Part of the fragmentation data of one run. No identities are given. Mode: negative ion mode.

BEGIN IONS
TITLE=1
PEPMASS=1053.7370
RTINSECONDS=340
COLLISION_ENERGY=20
1053.7373 100
164.9861 1
797.4802 1
1049.9281 1
280.2767 1
END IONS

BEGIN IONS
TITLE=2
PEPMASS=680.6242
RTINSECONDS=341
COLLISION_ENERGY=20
680.6252 100
383.3541 26
337.3500 25
426.3922 12
438.3955 9
384.3580 8
338.3503 8
253.2156 7
265.2148 5
408.3922 4
END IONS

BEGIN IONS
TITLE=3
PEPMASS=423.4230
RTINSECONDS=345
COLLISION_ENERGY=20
423.4243 100
285.0260 2
END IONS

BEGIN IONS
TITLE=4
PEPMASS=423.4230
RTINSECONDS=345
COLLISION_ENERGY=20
423.4247 100
END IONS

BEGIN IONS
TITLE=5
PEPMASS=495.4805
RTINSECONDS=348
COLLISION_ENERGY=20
449.4884 100
END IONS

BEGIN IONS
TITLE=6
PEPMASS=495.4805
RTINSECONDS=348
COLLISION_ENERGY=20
495.4817 100
206.2226 15
399.3334 11
END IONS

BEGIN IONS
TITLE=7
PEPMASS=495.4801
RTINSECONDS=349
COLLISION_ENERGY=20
495.4806 100
391.2584 5
219.7287 4
END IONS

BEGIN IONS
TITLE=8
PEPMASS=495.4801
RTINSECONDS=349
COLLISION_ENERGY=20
495.4589 100
495.5059 44
495.4038 31
END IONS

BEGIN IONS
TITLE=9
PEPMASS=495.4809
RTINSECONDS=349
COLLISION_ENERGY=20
495.4838 100
126.7261 14
291.5326 14
112.0912 11
226.3464 11
305.7211 8
END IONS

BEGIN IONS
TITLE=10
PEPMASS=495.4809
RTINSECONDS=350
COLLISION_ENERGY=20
495.4802 100
282.2732 16
279.5773 13
END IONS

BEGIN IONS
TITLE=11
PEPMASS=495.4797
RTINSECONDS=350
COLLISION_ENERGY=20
182.2383 100
182.6105 85
130.1882 43
113.4397 36
END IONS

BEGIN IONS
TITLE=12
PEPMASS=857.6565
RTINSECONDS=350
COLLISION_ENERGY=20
101.0225 100
855.7100 31
771.5543 28
857.6448 28
END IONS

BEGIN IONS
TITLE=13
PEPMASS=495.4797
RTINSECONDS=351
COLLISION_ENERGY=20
495.4871 100
152.4371 8
381.4774 7
449.4792 7
287.0508 6
END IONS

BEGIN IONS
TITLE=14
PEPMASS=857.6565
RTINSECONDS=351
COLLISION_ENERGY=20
277.2192 100
354.3291 67
281.2536 66
426.1507 42
857.6627 40
353.3347 37
492.0657 34
489.2976 33
796.5759 31
693.6830 28
END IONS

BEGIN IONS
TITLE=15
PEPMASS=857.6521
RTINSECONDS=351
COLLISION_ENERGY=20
482.3011 100
857.6432 100
255.2320 50
855.7514 23
101.0228 22
452.4391 20
792.5000 20
394.4797 17
END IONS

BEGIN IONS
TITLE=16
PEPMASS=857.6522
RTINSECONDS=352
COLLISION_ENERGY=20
857.6507 100
161.0363 80
843.6531 64
214.0635 57
799.6365 55
219.1137 45
853.3293 43
695.6093 35
178.8654 34
843.5320 34
END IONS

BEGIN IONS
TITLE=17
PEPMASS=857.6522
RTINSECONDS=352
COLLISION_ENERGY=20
279.2341 100
174.0487 21
690.8190 21
255.2353 11
693.6689 11
855.7341 10
267.9580 7
770.5689 7
END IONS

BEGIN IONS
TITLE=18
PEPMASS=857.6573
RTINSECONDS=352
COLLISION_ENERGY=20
378.3754 100
119.0355 72
255.2456 57
113.0254 38
178.8461 34
771.5814 28
220.9249 27
282.2485 27
383.3368 26
281.2424 23
END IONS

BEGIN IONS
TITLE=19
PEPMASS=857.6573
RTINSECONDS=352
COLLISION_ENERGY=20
698.1810 100
176.8420 52
855.7252 49
142.9135 34
673.6501 26
837.6608 20
442.2364 18
183.0241 18
205.0672 17
538.3927 15
END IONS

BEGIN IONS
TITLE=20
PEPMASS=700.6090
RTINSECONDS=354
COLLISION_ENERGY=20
455.3889 100
267.2268 83
281.2406 73
392.3857 64
613.5236 54
120.0544 39
255.2418 36
119.9022 28
127.0261 28
END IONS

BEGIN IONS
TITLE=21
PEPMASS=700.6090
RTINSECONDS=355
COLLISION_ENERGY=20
664.6061 100
666.6441 87
522.1909 73
464.2698 63
254.8029 60
END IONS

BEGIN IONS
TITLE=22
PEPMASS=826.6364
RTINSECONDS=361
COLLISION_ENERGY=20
279.2371 100
826.6356 34
367.3578 29
280.2380 18
368.3596 12
280.2130 10
564.4241 5
564.5152 3
368.3931 2
140.0228 2
END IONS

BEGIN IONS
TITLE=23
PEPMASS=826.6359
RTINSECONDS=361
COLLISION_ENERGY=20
279.2355 100
826.6365 44
367.3616 28
280.2351 16
279.3292 4
368.3860 4
196.0449 4
368.3551 3
458.2894 2
564.4137 2
END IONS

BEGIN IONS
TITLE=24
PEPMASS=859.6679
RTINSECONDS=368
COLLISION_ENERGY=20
859.6759 100
255.2402 81
322.9506 46
312.2781 17
143.9932 15
180.9107 15
122.0095 13
END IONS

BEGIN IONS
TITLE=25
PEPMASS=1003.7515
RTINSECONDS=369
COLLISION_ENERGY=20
1003.7533 100
255.2335 34
277.2196 12
747.5092 7
256.2327 5
278.2162 4
351.2536 2
748.5309 2
748.4913 2
634.4351 2
END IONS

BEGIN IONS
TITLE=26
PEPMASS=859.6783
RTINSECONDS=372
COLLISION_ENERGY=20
487.1746 100
764.6038 94
239.7330 73
131.1253 70
389.8765 67
841.5400 61
493.3771 55
END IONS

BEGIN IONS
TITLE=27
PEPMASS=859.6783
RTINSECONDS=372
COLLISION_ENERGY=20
255.3064 100
255.2317 53
224.9252 47
484.3332 37
859.6854 18
END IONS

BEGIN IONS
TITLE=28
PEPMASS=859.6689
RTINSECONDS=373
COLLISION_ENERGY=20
859.6799 100
176.8432 82
END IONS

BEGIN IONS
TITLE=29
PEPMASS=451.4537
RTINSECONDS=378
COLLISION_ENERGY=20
451.4564 100
234.7798 2
180.8483 1
285.1388 1
322.7109 1
285.0586 1
END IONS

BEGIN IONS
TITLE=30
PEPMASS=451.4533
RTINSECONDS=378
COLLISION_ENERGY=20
451.4555 100
150.8339 11
109.0406 2
END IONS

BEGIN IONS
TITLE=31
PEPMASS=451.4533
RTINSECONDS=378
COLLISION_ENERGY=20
451.4533 100
451.5456 10
451.3742 3
END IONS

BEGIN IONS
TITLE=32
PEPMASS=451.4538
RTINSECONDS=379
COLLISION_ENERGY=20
451.4591 100
176.8474 3
315.3797 3
END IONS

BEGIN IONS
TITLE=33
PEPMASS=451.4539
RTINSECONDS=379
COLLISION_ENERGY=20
451.4585 100
392.0852 4
123.0167 3
108.8924 3
END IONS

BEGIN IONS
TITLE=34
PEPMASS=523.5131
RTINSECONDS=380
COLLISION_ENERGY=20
523.5174 100
256.9337 26
365.2485 12
101.0760 11
151.8397 11
464.4749 7
239.7960 7
297.0129 6
143.0651 5
END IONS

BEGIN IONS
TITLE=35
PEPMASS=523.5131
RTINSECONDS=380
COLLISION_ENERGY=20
209.2015 100
197.8076 95
461.4656 95
END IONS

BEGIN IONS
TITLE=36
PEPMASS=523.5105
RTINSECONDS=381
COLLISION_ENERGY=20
523.5143 100
218.1716 7
327.9735 6
352.8578 6
376.1505 5
344.0500 5
477.4919 4
457.3528 4
END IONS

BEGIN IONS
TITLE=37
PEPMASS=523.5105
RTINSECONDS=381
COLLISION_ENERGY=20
523.5044 100
229.5537 9
477.4955 7
202.5159 7
END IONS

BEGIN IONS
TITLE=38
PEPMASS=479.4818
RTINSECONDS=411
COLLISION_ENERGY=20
141.9079 100
102.0454 64
305.8637 62
380.2036 49
309.7394 46
END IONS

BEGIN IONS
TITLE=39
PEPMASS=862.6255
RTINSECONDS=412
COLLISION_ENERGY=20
862.6294 100
453.2532 4
318.1046 4
242.0907 4
217.0543 3
450.1340 2
231.0926 2
825.4410 2
522.2953 2
321.6528 2
END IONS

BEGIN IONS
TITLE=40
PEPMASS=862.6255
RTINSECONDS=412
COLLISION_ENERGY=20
862.6249 100
453.2461 3
589.3511 2
385.1614 2
263.0638 1
272.8378 1
330.1103 1
755.7598 1
829.6442 1
508.2634 1
END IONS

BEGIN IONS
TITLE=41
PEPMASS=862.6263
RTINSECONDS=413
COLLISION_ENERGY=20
862.6270 100
453.2352 4
242.0778 3
830.8226 2
352.1920 2
283.1130 1
263.0674 1
386.1835 1
452.2122 1
860.4354 1
END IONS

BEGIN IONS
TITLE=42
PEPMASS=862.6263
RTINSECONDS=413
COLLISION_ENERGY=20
862.6249 100
352.1869 4
242.0834 3
217.0654 2
666.4694 2
263.0602 1
284.1276 1
356.1281 1
241.0652 1
283.1299 1
END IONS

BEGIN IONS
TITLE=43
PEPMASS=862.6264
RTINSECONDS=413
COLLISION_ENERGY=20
862.6248 100
428.0724 4
242.0821 3
317.1066 1
838.3719 1
263.0544 1
494.2818 1
450.3222 1
521.2856 1
557.1814 1
END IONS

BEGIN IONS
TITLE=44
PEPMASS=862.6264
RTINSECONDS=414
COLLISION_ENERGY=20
862.6220 100
217.0212 3
384.1696 2
326.1671 2
802.9758 1
596.4100 1
419.2166 1
252.0992 1
573.3910 1
284.1209 1
END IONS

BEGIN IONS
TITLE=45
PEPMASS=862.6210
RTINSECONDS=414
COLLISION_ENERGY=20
862.6152 100
453.2448 2
590.0104 2
284.1275 2
601.8680 2
462.2913 2
449.1793 1
352.1966 1
269.1074 1
836.3568 1
END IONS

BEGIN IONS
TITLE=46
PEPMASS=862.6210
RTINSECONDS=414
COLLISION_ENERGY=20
862.6239 100
505.7084 10
263.0650 3
385.1614 2
423.1203 2
284.1281 2
269.0981 2
521.2871 2
392.2708 2
318.1321 1
END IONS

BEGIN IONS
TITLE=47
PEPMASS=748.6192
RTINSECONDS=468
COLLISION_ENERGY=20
748.6243 100
149.0601 7
544.4347 5
188.0862 4
407.2895 4
408.3054 4
189.0943 3
256.1375 3
678.8971 3
680.5461 2
END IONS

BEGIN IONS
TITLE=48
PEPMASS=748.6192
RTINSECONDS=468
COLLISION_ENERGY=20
748.6219 100
149.0602 8
202.0994 5
256.1420 4
189.0977 3
188.0773 3
162.0626 3
339.2230 3
190.1694 2
271.1665 2
END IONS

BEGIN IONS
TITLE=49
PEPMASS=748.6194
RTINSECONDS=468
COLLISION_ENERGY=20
748.6209 100
339.2557 4
407.2772 4
202.1077 4
149.0619 3
188.2108 3
256.1455 3
188.0743 3
339.2275 2
271.1717 2
END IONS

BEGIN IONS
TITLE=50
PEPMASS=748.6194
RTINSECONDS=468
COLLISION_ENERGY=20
748.6184 100
202.0908 10
188.0832 8
149.0637 6
407.2949 4
612.5142 2
256.1500 2
149.0323 2
203.1093 1
271.1697 1
END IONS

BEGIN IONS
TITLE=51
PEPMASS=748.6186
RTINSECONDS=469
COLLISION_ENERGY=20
748.6176 100
271.1754 8
256.1488 5
543.4220 5
149.0645 4
202.1012 4
256.1635 3
188.0985 3
203.0977 2
338.2526 2
END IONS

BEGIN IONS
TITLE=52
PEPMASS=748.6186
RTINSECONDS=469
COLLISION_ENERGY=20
748.6171 100
735.3539 8
149.0635 8
216.0989 5
407.3034 4
188.0870 4
271.1811 3
324.2038 3
339.2235 3
162.0732 2
END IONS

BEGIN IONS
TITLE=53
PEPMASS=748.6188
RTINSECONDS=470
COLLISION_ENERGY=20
748.6218 100
149.0638 12
256.1461 7
188.0826 6
408.3063 4
202.0954 4
679.5294 3
475.3586 3
147.0505 3
683.9725 2
END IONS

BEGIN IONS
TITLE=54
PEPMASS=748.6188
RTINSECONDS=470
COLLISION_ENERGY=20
748.6234 100
188.0892 6
256.1370 4
272.1808 3
149.0571 3
189.0897 2
202.1004 2
271.1656 2
151.0834 2
160.0594 2
END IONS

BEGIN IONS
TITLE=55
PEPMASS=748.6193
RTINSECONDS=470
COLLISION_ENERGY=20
748.6258 100
149.0643 8
202.0996 7
188.0844 6
407.2973 6
256.1498 5
189.0919 5
324.2017 3
203.1107 3
271.1648 3
END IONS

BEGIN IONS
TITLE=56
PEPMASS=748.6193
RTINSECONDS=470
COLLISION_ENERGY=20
748.6177 100
188.0853 17
149.0638 12
202.1009 5
407.2921 4
203.1074 4
414.3320 3
340.3675 3
256.1512 2
189.0959 2
END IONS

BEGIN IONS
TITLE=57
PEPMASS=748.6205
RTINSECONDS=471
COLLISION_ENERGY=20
748.6182 100
149.0652 8
188.0851 8
202.0985 5
272.1671 4
203.1003 4
475.3669 3
278.2254 3
256.1581 2
238.1391 2
END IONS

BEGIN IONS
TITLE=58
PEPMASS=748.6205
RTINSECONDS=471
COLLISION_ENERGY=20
748.6178 100
149.0612 6
203.1109 6
202.1008 4
407.3088 3
611.4855 2
256.1272 2
278.2257 2
188.0853 2
679.5838 2
END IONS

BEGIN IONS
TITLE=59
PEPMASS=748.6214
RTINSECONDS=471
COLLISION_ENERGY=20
748.6200 100
188.0897 13
256.1508 9
271.1759 7
693.4340 6
340.2473 6
189.0893 5
339.2486 5
149.0597 4
190.0983 4
END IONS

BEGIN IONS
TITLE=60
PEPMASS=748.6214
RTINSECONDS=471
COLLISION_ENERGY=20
748.6174 100
149.0611 8
203.1186 7
407.3001 5
202.0939 2
256.1597 2
475.3488 2
324.2119 2
256.1385 2
294.2317 1
END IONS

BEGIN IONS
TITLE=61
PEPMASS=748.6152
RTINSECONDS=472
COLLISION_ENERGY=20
748.6195 100
188.0864 8
149.0591 6
203.1043 4
339.2307 4
253.1577 3
256.1467 3
543.4274 3
162.0650 2
407.3156 2
END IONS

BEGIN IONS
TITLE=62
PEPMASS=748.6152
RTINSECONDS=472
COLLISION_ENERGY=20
748.6147 100
256.1357 10
747.0024 6
202.1000 4
149.0628 4
189.0881 4
271.1703 4
191.1112 3
188.0840 3
174.0674 3
END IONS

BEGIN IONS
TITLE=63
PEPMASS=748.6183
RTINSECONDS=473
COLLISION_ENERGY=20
748.6146 100
188.0821 7
339.2344 3
149.1385 3
162.0658 3
149.0677 3
256.1619 3
173.0609 2
189.0922 2
256.1476 2
END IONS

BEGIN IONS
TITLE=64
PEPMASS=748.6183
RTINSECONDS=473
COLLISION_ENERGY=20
748.6204 100
149.0635 10
188.0844 4
326.2302 3
407.3044 3
339.2391 3
340.2277 3
203.1094 3
253.1520 2
271.1771 2
END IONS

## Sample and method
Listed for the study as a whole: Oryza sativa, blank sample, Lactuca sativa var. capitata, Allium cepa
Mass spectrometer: Waters Xevo G2 Q-Tof
This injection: tissue: leaf, stem; organism: Cucurbita pepo var. melopepo; growth med: soil (promix and vermiculite)
Dataset: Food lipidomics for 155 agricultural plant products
